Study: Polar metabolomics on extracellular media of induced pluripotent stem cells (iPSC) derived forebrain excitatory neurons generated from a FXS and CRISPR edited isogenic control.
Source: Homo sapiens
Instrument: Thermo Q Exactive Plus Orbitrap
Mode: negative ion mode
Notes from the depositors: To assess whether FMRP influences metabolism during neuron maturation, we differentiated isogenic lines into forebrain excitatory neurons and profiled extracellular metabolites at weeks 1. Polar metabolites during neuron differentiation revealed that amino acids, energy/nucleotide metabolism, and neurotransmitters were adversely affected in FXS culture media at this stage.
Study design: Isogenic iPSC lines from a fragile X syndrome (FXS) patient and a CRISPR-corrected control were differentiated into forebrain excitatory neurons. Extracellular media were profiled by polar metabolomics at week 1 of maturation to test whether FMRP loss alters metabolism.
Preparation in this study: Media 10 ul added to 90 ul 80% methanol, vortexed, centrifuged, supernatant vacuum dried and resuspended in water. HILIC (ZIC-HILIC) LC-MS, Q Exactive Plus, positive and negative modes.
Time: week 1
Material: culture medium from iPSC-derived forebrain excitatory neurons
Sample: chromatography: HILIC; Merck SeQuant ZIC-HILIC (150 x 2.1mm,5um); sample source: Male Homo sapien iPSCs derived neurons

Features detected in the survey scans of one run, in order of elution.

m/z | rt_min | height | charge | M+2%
98.963 | 10.98 | 2.6e5 | - | -
138.970 | 10.98 | 1.9e5 | - | -
79.956 | 10.98 | 1.3e5 | - | -
76.003 | 10.98 | 5.5e4 | - | -
147.055 | 10.98 | 4.8e4 | - | -
106.980 | 10.98 | 4.0e4 | - | -
117.020 | 11.00 | 1.2e5 | - | -
194.916 | 11.00 | 6.7e4 | - | -
181.051 | 11.00 | 4.6e4 | - | -
112.050 | 11.00 | 3.2e4 | - | -
570.742 | 11.01 | 3.2e4 | - | -
152.917 | 11.03 | 9.2e4 | - | -
259.839 | 11.03 | 8.1e4 | - | -
232.874 | 11.03 | 5.5e4 | - | -
308.048 | 11.03 | 3.8e4 | - | -
187.081 | 11.03 | 3.4e4 | - | -
336.859 | 11.05 | 2.7e5 | - | -
195.926 | 11.05 | 2.0e5 | - | -
236.883 | 11.05 | 1.7e5 | - | -
338.854 | 11.05 | 4.8e4 | - | -
450.791 | 11.05 | 7.4e4 | - | -
176.916 | 11.07 | 2.3e5 | - | -
314.865 | 11.07 | 2.1e5 | 1 | 28
218.905 | 11.07 | 1.2e5 | - | -
456.809 | 11.07 | 1.2e5 | - | -
158.126 | 11.07 | 3.4e4 | - | -
330.842 | 11.08 | 1.8e5 | - | -
79.956 | 11.10 | 1.6e5 | - | -
96.928 | 11.10 | 1.4e5 | - | -
117.019 | 11.10 | 1.1e5 | - | -
97.963 | 11.10 | 8.0e4 | - | -
314.877 | 11.10 | 6.2e4 | - | -
119.043 | 11.10 | 3.5e4 | - | -
74.023 | 11.12 | 1.9e5 | - | -
434.813 | 11.12 | 8.8e4 | 1 | 34
254.894 | 11.12 | 8.4e4 | - | -
196.885 | 11.12 | 7.6e4 | - | -
122.975 | 11.12 | 6.5e4 | - | -
72.008 | 11.12 | 4.0e4 | - | -
175.936 | 11.15 | 4.9e4 | - | -
336.847 | 11.15 | 4.4e4 | 1 | 27
185.118 | 11.15 | 3.4e4 | - | -
232.883 | 11.15 | 3.2e4 | - | -
216.897 | 11.17 | 5.8e4 | - | -
173.008 | 11.17 | 5.6e4 | - | -
156.066 | 11.17 | 4.2e4 | - | -
151.075 | 11.17 | 3.9e4 | - | -
352.824 | 11.17 | 3.5e4 | - | -
358.840 | 11.18 | 3.4e4 | - | -
176.932 | 11.20 | 8.7e4 | - | -
136.939 | 11.20 | 8.0e4 | - | -
129.018 | 11.20 | 5.7e4 | - | -
133.013 | 11.20 | 4.2e4 | - | -
254.856 | 11.20 | 3.8e4 | - | -
252.915 | 11.22 | 1.4e5 | - | -
111.008 | 11.22 | 1.0e5 | - | -
332.969 | 11.22 | 7.7e4 | - | -
238.892 | 11.22 | 7.1e4 | - | -
139.006 | 11.22 | 4.2e4 | - | -
270.926 | 11.22 | 3.2e4 | - | -
260.873 | 11.22 | 3.2e4 | - | -
158.934 | 11.24 | 1.1e5 | - | -
311.169 | 11.24 | 6.9e4 | - | -
192.909 | 11.24 | 5.7e4 | - | -
216.918 | 11.24 | 4.6e4 | - | -
265.148 | 11.24 | 4.0e4 | - | -
224.906 | 11.24 | 3.2e4 | - | -
117.020 | 11.27 | 1.3e5 | - | -
115.029 | 11.27 | 6.0e4 | - | -
201.089 | 11.27 | 4.7e4 | - | -
258.882 | 11.27 | 3.3e4 | - | -
217.084 | 11.27 | 3.3e4 | - | -
193.035 | 11.29 | 1.2e5 | - | -
121.059 | 11.29 | 3.3e4 | - | -
144.019 | 11.32 | 4.7e4 | - | -
215.068 | 11.32 | 3.8e4 | - | -
117.019 | 11.34 | 1.3e5 | - | -
182.046 | 11.34 | 7.0e4 | - | -
118.004 | 11.34 | 6.2e4 | - | -
119.035 | 11.34 | 4.7e4 | - | -
207.088 | 11.34 | 4.3e4 | - | -
215.057 | 11.34 | 3.4e4 | - | -
119.043 | 11.34 | 3.4e4 | - | -
181.051 | 11.34 | 3.3e4 | - | -
131.043 | 11.34 | 3.3e4 | - | -
78.958 | 11.37 | 2.5e5 | - | -
136.014 | 11.37 | 4.0e4 | - | -
276.973 | 11.37 | 3.7e4 | - | -
117.055 | 11.37 | 3.5e4 | - | -
325.185 | 11.39 | 6.9e4 | - | -
115.014 | 11.39 | 5.3e4 | - | -
115.050 | 11.39 | 4.6e4 | - | -
263.097 | 11.39 | 4.5e4 | - | -
218.104 | 11.39 | 4.1e4 | - | -
155.065 | 11.39 | 4.0e4 | - | -
160.070 | 11.39 | 3.7e4 | - | -
187.081 | 11.39 | 3.4e4 | - | -
176.065 | 11.39 | 3.3e4 | - | -
74.992 | 11.42 | 1.7e5 | - | -
134.071 | 11.42 | 1.1e5 | - | -
